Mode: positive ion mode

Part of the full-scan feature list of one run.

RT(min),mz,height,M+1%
7.51,241.883,6.8e3,-
7.51,310.311,5.7e3,-
7.51,151.033,5.7e3,-
7.51,256.263,2.3e4,16
7.51,343.285,1.8e4,44
7.52,744.590,6.2e3,-
7.52,665.472,5.7e3,-
7.53,381.300,1.2e4,20
7.53,403.283,6.9e3,25
7.54,255.232,2.6e4,-
7.54,334.204,1.8e4,18
7.54,293.179,1.5e4,17
7.54,299.195,7.8e3,18
7.54,370.278,7.1e3,-
7.54,350.178,6.3e3,-
7.54,378.298,5.2e3,-
7.54,318.227,1.4e4,35
7.54,149.132,6.5e3,-
7.54,385.343,6.1e3,32
7.54,163.147,6.0e3,-
7.54,577.519,5.4e3,-
7.55,484.436,2.1e4,29
7.56,368.199,2.1e4,43
7.56,735.676,1.5e4,-
7.56,377.185,1.3e4,48
7.56,714.737,1.2e4,-
7.56,473.416,9.5e3,-
7.56,325.138,6.2e3,-
7.56,753.362,5.8e3,42
7.56,360.209,5.5e3,-
7.56,510.451,2.5e4,31
7.56,455.181,2.1e4,23
7.56,159.076,1.2e4,-
7.56,804.400,7.2e3,-
7.56,377.684,5.9e3,-
7.56,378.184,5.6e3,49
7.56,529.252,5.1e3,34
7.57,721.196,1.1e4,-
7.57,563.265,8.1e3,-
7.57,411.180,7.5e3,-
7.58,703.844,8.0e3,-
7.58,796.580,4.8e3,-
7.58,760.863,3.2e4,-
7.58,768.574,2.7e4,-
7.58,235.169,2.6e4,16
7.58,118.064,2.3e4,-
7.58,327.216,2.3e4,29
7.58,733.382,2.0e4,43
7.58,359.165,1.8e4,18
7.58,259.170,1.5e4,-
7.58,669.416,1.5e4,37
7.58,207.138,1.4e4,13
7.58,687.387,1.2e4,41
7.58,876.570,1.1e4,42
7.58,812.609,1.1e4,-
7.58,603.534,1.0e4,35
7.58,794.593,9.7e3,-
7.58,627.533,9.1e3,45
7.58,605.550,8.6e3,45
7.58,577.522,7.4e3,-
7.58,203.179,7.2e3,-
7.58,128.061,6.7e3,-
7.58,808.871,6.2e3,-
7.58,249.185,6.1e3,-
7.58,135.117,6.1e3,-
7.58,131.084,6.0e3,-
7.58,633.520,5.9e3,38
7.58,575.503,5.8e3,-
7.58,700.521,5.7e3,-
7.58,121.100,5.6e3,-
7.58,115.053,5.6e3,-
7.58,417.198,5.6e3,-
7.58,171.116,5.4e3,-
7.58,675.430,5.4e3,50
7.58,770.607,5.1e3,-
7.58,209.153,4.8e3,-
7.58,191.178,4.7e3,-
7.59,270.279,2.8e4,17
7.59,850.552,2.7e4,41
7.59,746.593,2.1e4,39
7.59,734.565,1.6e4,-
7.59,744.590,9.5e3,-
7.59,772.609,8.4e3,33
7.59,177.164,6.0e3,-
7.59,601.516,5.1e3,39
7.59,730.538,1.6e4,-
7.59,245.227,6.9e3,-
7.59,223.167,6.2e3,-
7.59,786.882,5.8e3,-
7.60,480.344,1.2e4,27
7.61,185.118,7.6e3,-
7.62,425.288,1.4e4,22
7.62,415.234,4.9e3,-
7.64,343.788,8.9e3,-
7.66,387.182,2.3e4,21
7.66,369.210,1.7e4,17
7.66,375.228,2.7e4,19
7.68,546.487,7.7e3,-
7.68,319.192,2.7e4,18
7.68,335.165,2.1e4,-
